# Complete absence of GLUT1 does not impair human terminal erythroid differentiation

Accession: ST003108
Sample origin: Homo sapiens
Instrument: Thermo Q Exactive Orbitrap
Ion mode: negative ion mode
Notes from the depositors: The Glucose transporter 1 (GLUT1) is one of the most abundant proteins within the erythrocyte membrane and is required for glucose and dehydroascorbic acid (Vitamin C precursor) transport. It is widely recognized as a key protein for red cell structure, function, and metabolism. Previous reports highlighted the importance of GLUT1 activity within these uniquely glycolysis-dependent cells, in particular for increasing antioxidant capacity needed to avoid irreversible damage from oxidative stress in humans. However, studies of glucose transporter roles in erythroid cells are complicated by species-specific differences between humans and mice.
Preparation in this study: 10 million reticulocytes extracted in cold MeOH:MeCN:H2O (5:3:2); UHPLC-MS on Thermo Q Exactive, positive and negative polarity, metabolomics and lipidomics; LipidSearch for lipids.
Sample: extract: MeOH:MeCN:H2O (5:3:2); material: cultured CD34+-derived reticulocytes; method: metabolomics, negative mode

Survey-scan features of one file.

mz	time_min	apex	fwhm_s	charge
714.5086	3.71	5.0e4	6	1
830.5912	3.71	4.8e4	3	1
764.5568	3.71	4.5e4	4	1
709.4631	3.71	4.4e4	6	2
850.4668	3.71	4.4e4	4	1
728.5591	3.71	4.2e4	4	-
850.5602	3.71	4.2e4	3	-
726.5442	3.71	3.7e4	4	-
736.5274	3.71	3.3e4	5	-
175.0601	3.71	2.9e4	7	-
705.9809	3.71	2.8e4	6	-
852.5744	3.71	2.8e4	3	-
692.9730	3.71	2.7e4	5	-
786.6720	3.71	2.7e4	4	-
199.0967	3.71	2.6e4	8	-
125.8987	3.71	2.6e4	2	-
547.4214	3.71	2.3e4	6	-
314.0779	3.71	2.3e4	14	-
843.5499	3.71	2.0e4	5	-
158.0810	3.71	2.0e4	10	-
754.5763	3.71	1.9e4	6	-
139.0135	3.71	1.8e4	7	-
203.0737	3.71	1.7e4	10	-
780.5613	3.71	1.6e4	5	-
780.5928	3.71	1.6e4	3	-
213.0762	3.71	1.4e4	4	-
762.5082	3.72	7.2e4	6	1
832.6068	3.72	6.4e4	2	1
788.5449	3.72	5.6e4	2	1
910.4541	3.72	5.3e4	2	1
760.5136	3.72	5.2e4	2	-
824.5440	3.72	4.1e4	3	-
864.5754	3.72	4.0e4	3	-
820.5615	3.72	4.0e4	6	1
735.5211	3.72	4.0e4	3	-
870.6223	3.72	3.7e4	2	-
866.4634	3.72	3.6e4	5	-
558.3327	3.72	3.2e4	7	-
790.5949	3.72	2.9e4	3	-
796.5459	3.72	2.8e4	6	1
782.4986	3.72	2.7e4	2	-
862.5603	3.72	2.6e4	3	-
733.5507	3.72	2.6e4	3	-
271.1185	3.72	2.2e4	8	-
804.6125	3.72	2.2e4	2	-
866.5896	3.72	2.2e4	4	-
102.0181	3.72	2.2e4	6	-
773.5827	3.72	2.2e4	1	-
874.4912	3.72	2.2e4	5	-
257.1028	3.72	2.2e4	7	-
746.5129	3.72	2.0e4	5	-
233.1542	3.72	1.7e4	9	-
142.9236	3.72	4.0e4	3	-
468.1354	3.72	1.7e4	2	-
305.0324	3.72	1.7e4	2	-
144.0653	3.72	1.7e4	7	-
152.9850	3.73	6.6e4	2	-
568.3618	3.73	6.4e4	3	1
138.8887	3.73	6.2e4	4	-
159.0470	3.73	4.2e4	10	-
470.1512	3.73	4.0e4	2	-
161.9342	3.73	3.9e4	4	-
245.1026	3.73	3.9e4	7	-
229.1076	3.73	3.4e4	5	-
205.0530	3.73	3.0e4	4	-
225.0246	3.73	2.7e4	9	-
231.1233	3.73	2.6e4	2	-
159.0400	3.73	2.6e4	2	-
203.0917	3.73	2.3e4	3	-
259.1184	3.73	2.2e4	6	-
273.1343	3.73	2.2e4	7	-
118.8982	3.73	1.8e4	4	-
273.0979	3.73	1.6e4	3	-
219.0869	3.73	1.4e4	3	-
832.5109	3.74	7.1e4	3	1
116.0339	3.74	6.3e4	4	-
199.1695	3.74	5.6e4	14	-
170.0448	3.74	5.0e4	2	-
185.0597	3.74	4.7e4	7	-
161.0264	3.74	4.7e4	3	-
175.0421	3.74	4.6e4	2	-
759.5655	3.74	4.5e4	4	1
341.1088	3.74	4.4e4	2	-
231.0869	3.74	4.2e4	5	-
187.0602	3.74	4.2e4	3	-
224.0269	3.74	4.1e4	9	-
189.0579	3.74	3.9e4	5	-
171.0652	3.74	3.9e4	4	-
173.0444	3.74	3.7e4	22	-
98.0232	3.74	3.5e4	8	-
379.0821	3.74	3.3e4	2	-
185.0809	3.74	3.1e4	6	-
163.0421	3.74	3.1e4	3	-
243.1234	3.74	3.0e4	4	-
189.0758	3.74	2.9e4	2	-
179.0371	3.74	2.7e4	2	-
868.4887	3.74	2.7e4	2	-
229.0713	3.74	2.5e4	3	-
269.2121	3.74	2.3e4	16	-
257.1392	3.74	2.1e4	10	-
315.0751	3.74	2.1e4	12	-
241.1077	3.74	1.8e4	7	-
287.1499	3.74	1.7e4	2	-
112.0389	3.74	1.6e4	10	-
131.0336	3.74	7.0e4	3	-
115.0750	3.74	6.9e4	8	-
129.0543	3.74	6.3e4	31	-
582.3775	3.74	6.1e4	4	1
85.0279	3.74	5.5e4	4	-
222.9760	3.74	5.1e4	2	-
743.1393	3.74	5.0e4	6	1
92.9997	3.74	4.6e4	6	-
166.0393	3.74	4.4e4	9	-
201.1124	3.74	4.2e4	3	-
240.0582	3.74	4.1e4	13	-
104.9523	3.74	4.0e4	2	-
114.0546	3.74	2.3e4	4	-
74.9891	3.74	2.1e4	11	-
112.0025	3.74	1.8e4	5	-
144.0442	3.74	1.7e4	7	-
157.0858	3.75	6.9e4	5	-
183.0441	3.75	6.8e4	7	-
88.0388	3.75	5.5e4	5	-
236.9708	3.75	5.3e4	2	-
176.8941	3.75	4.6e4	6	-
130.0860	3.75	4.5e4	4	-
121.9426	3.75	4.3e4	4	-
203.0223	3.75	4.2e4	1	-
297.0469	3.75	4.1e4	9	-
118.9312	3.75	3.9e4	2	-
142.0496	3.75	3.6e4	6	-
236.9918	3.75	3.1e4	2	-
131.0699	3.75	3.1e4	10	-
161.0345	3.75	2.9e4	4	-
153.8673	3.75	2.6e4	2	-
87.0435	3.75	2.3e4	4	-
118.0284	3.75	2.3e4	3	-
122.0223	3.75	2.2e4	15	-
144.9222	3.75	2.1e4	2	-
201.9051	3.75	2.0e4	2	-
130.0496	3.75	1.9e4	5	-
159.1015	3.75	1.9e4	11	-
183.1017	3.75	1.9e4	2	-
315.1813	3.75	1.8e4	3	-
103.0385	3.75	1.8e4	6	-
119.0334	3.75	1.7e4	2	-
163.0601	3.75	1.6e4	8	-
221.0810	3.75	1.6e4	5	-
229.1440	3.75	1.5e4	3	-
161.0444	3.75	7.3e4	4	-
116.9710	3.75	7.3e4	7	-
482.2542	3.75	6.9e4	3	2
111.0185	3.75	6.5e4	6	-
125.8986	3.75	6.0e4	4	-
234.9199	3.75	5.9e4	5	-
131.0156	3.75	5.8e4	3	-
165.0182	3.75	5.4e4	10	-
212.9257	3.75	4.8e4	3	-
101.0228	3.75	4.0e4	15	-
142.9739	3.75	3.7e4	3	-
554.3462	3.75	3.4e4	2	-
174.8861	3.75	3.2e4	10	-
190.0136	3.75	3.1e4	8	-
118.9680	3.75	3.1e4	5	-
129.0179	3.75	3.1e4	6	-
116.0703	3.75	2.9e4	3	-
148.9899	3.75	2.8e4	2	-
461.1159	3.75	2.8e4	13	-
261.0253	3.75	2.7e4	2	-
169.0648	3.75	2.5e4	9	-
159.0287	3.75	2.4e4	6	-
540.3304	3.75	2.3e4	2	-
243.1598	3.75	2.2e4	3	-
100.0025	3.75	2.0e4	4	-
115.0022	3.75	1.9e4	7	-
145.0857	3.75	1.9e4	11	-
155.9457	3.75	1.8e4	6	-
169.0859	3.75	1.5e4	6	-
84.0268	3.75	1.4e4	9	-
105.0178	3.75	1.0e4	6	-
72.9915	3.76	7.2e4	5	-
292.8996	3.76	7.1e4	3	-
138.9693	3.76	7.1e4	3	-
103.0021	3.76	6.8e4	5	-
284.9141	3.76	6.5e4	2	-
85.0062	3.76	6.1e4	2	-
156.9418	3.76	6.1e4	4	-
242.9030	3.76	6.0e4	2	-
199.8963	3.76	5.7e4	4	-
416.8143	3.76	5.3e4	2	-
279.8700	3.76	5.3e4	2	-
100.9659	3.76	4.7e4	2	-
154.9175	3.76	4.3e4	2	-
201.9485	3.76	4.3e4	5	-
144.9733	3.76	4.2e4	2	-
204.9407	3.76	4.0e4	2	-
380.8474	3.76	4.0e4	2	-
101.0592	3.76	3.8e4	5	-
241.9073	3.76	3.7e4	2	-
315.8935	3.76	3.5e4	6	-
242.1758	3.76	3.4e4	2	-
436.8204	3.76	3.2e4	2	-
127.8959	3.76	2.9e4	3	-
185.1173	3.76	2.8e4	8	-
119.9228	3.76	2.7e4	2	-
199.1331	3.76	2.3e4	8	-
151.0388	3.76	2.0e4	15	-
160.0241	3.76	1.3e4	3	-
103.9551	3.76	1.2e4	3	-
189.0395	3.76	1.1e4	3	-
155.0005	3.77	6.2e4	6	-
301.9072	3.77	5.1e4	2	-
124.9669	3.77	4.3e4	4	-
358.8437	3.77	3.6e4	2	-
216.9087	3.77	3.5e4	2	-
78.9640	3.77	3.0e4	4	-
203.9444	3.77	2.6e4	3	-
213.1489	3.77	2.5e4	2	-
224.9469	3.77	2.3e4	2	-
99.9699	3.77	2.3e4	4	-
254.9607	3.77	2.3e4	8	-
132.0288	3.77	2.2e4	6	-
74.0231	3.77	2.1e4	5	-
319.9179	3.77	2.1e4	2	-
294.8958	3.77	2.0e4	3	-
143.9770	3.77	1.9e4	2	-
282.9184	3.77	1.9e4	2	-
342.8852	3.77	1.8e4	2	-
256.9222	3.77	1.7e4	4	-
227.1647	3.77	1.5e4	2	-
147.9452	3.77	1.4e4	3	-
97.9742	3.77	1.3e4	2	-
317.9220	3.78	6.2e4	4	-
376.8557	3.78	6.1e4	3	1
299.9115	3.78	5.1e4	4	-
164.8880	3.78	3.4e4	2	-
299.0441	3.78	3.0e4	16	-
177.9478	3.78	2.9e4	4	-
118.9406	3.78	2.9e4	4	-
78.9565	3.78	2.8e4	4	-
133.0128	3.78	2.5e4	6	-
350.2101	3.78	2.4e4	3	-
272.8926	3.78	2.4e4	3	-
446.2290	3.78	2.4e4	3	-
374.8597	3.78	2.4e4	3	-
161.8884	3.78	2.4e4	3	-
162.8873	3.78	2.3e4	2	-
296.8826	3.78	2.3e4	3	-
340.7959	3.78	2.2e4	3	-
141.9812	3.78	2.2e4	5	-
134.9145	3.78	2.1e4	4	-
320.0623	3.78	2.1e4	4	-
306.0763	3.78	2.1e4	6	-
337.7963	3.78	1.8e4	3	-
580.3618	3.78	1.7e4	2	-
265.1480	3.78	1.7e4	3	-
291.9027	3.78	1.7e4	3	-
242.8664	3.78	1.5e4	2	-
159.8927	3.78	6.7e4	8	-
160.8915	3.78	6.6e4	8	-
436.1999	3.78	5.7e4	3	1
352.8562	3.78	5.3e4	5	1
460.2446	3.78	4.6e4	4	1
164.8943	3.78	3.9e4	7	-
161.8929	3.78	3.6e4	7	-
314.8938	3.78	3.1e4	4	-
452.1740	3.78	3.0e4	3	-
231.1749	3.78	2.6e4	5	-
763.5598	3.78	2.6e4	4	1
346.0558	3.78	1.9e4	7	-
338.7951	3.78	1.9e4	4	-
199.9529	3.78	1.8e4	12	-
757.4901	3.78	1.6e4	2	-
174.9363	3.78	1.5e4	5	-
456.2188	3.78	1.2e4	4	-
254.9264	3.78	1.2e4	4	-
242.8724	3.79	6.0e4	7	-
158.8920	3.79	3.9e4	5	-
400.2232	3.79	2.5e4	4	-
140.9819	3.79	2.2e4	7	-
263.4750	3.79	1.9e4	3	-
132.9450	3.79	1.2e4	8	-
294.8868	3.79	8.9e3	3	-
141.0907	3.79	8.6e3	6	-
156.8936	3.80	5.6e4	6	-
154.9739	3.80	1.6e4	9	-
220.9554	3.80	1.3e4	8	-
80.0101	3.80	1.3e4	7	-
113.9503	3.80	1.3e4	6	-
306.8567	3.80	9.3e3	2	-
138.9788	3.80	9.0e3	5	-
117.0542	3.80	7.4e3	10	-
239.8711	3.80	6.0e4	7	-
236.8700	3.80	5.4e4	8	-
111.0073	3.80	3.8e4	10	-
476.2194	3.80	2.8e4	3	-
95.9786	3.80	2.7e4	6	-
161.0992	3.80	2.5e4	10	-
214.8586	3.80	1.8e4	11	-
312.8977	3.80	1.3e4	4	-
158.0810	3.80	7.1e3	5	-
135.0492	3.80	6.6e3	7	-
272.8831	3.81	6.8e4	11	-
480.1824	3.81	4.2e4	2	-
426.0221	3.81	3.2e4	11	-
137.9949	3.81	2.8e4	8	-
392.2571	3.81	2.7e4	3	-
173.9565	3.81	2.6e4	12	-
462.2604	3.81	2.4e4	2	-
74.9603	3.81	2.3e4	20	-
302.9076	3.81	2.3e4	8	-
154.8832	3.81	2.0e4	9	-
438.2157	3.81	1.9e4	2	-
402.2389	3.81	1.8e4	2	-
478.2351	3.81	1.8e4	3	-
273.8830	3.81	1.7e4	10	-
196.9094	3.81	1.7e4	10	-
132.9220	3.81	1.6e4	7	-
240.0811	3.81	1.6e4	9	-
274.3527	3.81	1.6e4	6	-
123.9792	3.81	1.2e4	10	-
458.2342	3.81	9.6e3	2	-
587.9787	3.81	9.4e3	4	-
194.8763	3.81	9.1e3	5	-
454.1897	3.81	7.5e3	3	-
596.1212	3.81	6.8e3	4	-
86.0232	3.81	6.4e3	9	-
166.9740	3.82	6.3e4	7	-
286.9338	3.82	4.3e4	10	-
138.9091	3.82	3.8e4	20	-
156.9199	3.82	3.6e4	19	-
217.8533	3.82	3.6e4	12	-
314.3359	3.82	2.9e4	8	-
158.9241	3.82	2.0e4	10	-
364.8771	3.82	1.2e4	9	-
184.9847	3.82	1.1e4	10	-
220.8866	3.82	9.9e3	9	-
321.0806	3.82	8.4e3	11	-
192.9256	3.82	7.2e3	7	-
330.9187	3.82	6.9e3	9	-
108.0202	3.82	6.9e3	6	-
354.3190	3.83	4.2e4	9	-
139.9742	3.83	1.9e4	9	-
136.8972	3.83	1.2e4	4	-
469.7462	3.83	7.9e3	6	-
344.9179	3.83	7.5e3	8	-
358.8376	3.83	7.2e3	7	-
194.9391	3.84	6.8e3	9	-
90.9342	3.84	6.7e3	6	-
312.9083	3.84	6.5e3	9	-
505.9881	3.85	4.7e4	12	-
95.9841	3.85	1.6e4	10	-
257.9245	3.85	9.3e3	10	-
156.9240	3.85	7.0e3	13	-
178.8833	3.85	2.1e4	10	-
338.8934	3.85	1.4e4	8	-
234.9133	3.85	1.3e4	8	-
394.3020	3.85	1.1e4	8	-
197.8942	3.85	9.2e3	8	-
298.8649	3.85	7.5e3	6	-
216.8873	3.85	4.9e3	8	-
116.9580	3.86	1.0e4	9	-
118.9501	3.86	9.3e3	17	-
324.9191	3.86	9.2e3	6	-
252.9239	3.86	8.2e3	7	-
134.9241	3.86	7.3e3	7	-
438.8040	3.86	6.3e3	5	-
266.9561	3.86	3.9e3	6	-
197.9571	3.87	1.4e4	9	-
274.8720	3.87	1.3e4	8	-
166.9825	3.87	1.3e4	11	-
394.8672	3.87	8.9e3	11	-
202.9383	3.87	8.6e3	8	-
259.9204	3.87	8.1e3	9	-
128.9581	3.87	5.8e3	14	-
147.0287	3.87	5.6e3	6	-
254.9129	3.87	5.2e3	6	-
261.0595	3.87	5.0e3	9	-
157.9200	3.87	4.9e3	8	-
254.8094	3.87	4.5e3	9	-
175.9455	3.87	4.3e3	6	-
356.8981	3.87	4.3e3	4	-
256.9020	3.88	1.4e4	10	-
114.9789	3.88	7.7e3	8	-
338.9887	3.88	7.1e3	10	-
277.9311	3.88	4.5e3	6	-
258.9207	3.89	3.3e4	11	-
178.9717	3.89	2.4e4	18	-
336.8984	3.89	1.5e4	10	-
272.8202	3.89	5.9e3	8	-
172.8940	3.89	5.0e3	8	-
154.9271	3.90	2.1e4	13	-
200.9426	3.90	1.8e4	9	-
180.9511	3.90	9.1e3	12	-
236.9025	3.90	8.5e3	7	-
260.9099	3.90	6.8e3	7	-
222.8713	3.90	6.4e3	13	-
181.9463	3.90	5.2e3	9	-
342.7979	3.90	3.7e3	5	-
198.9534	3.90	4.8e4	11	-
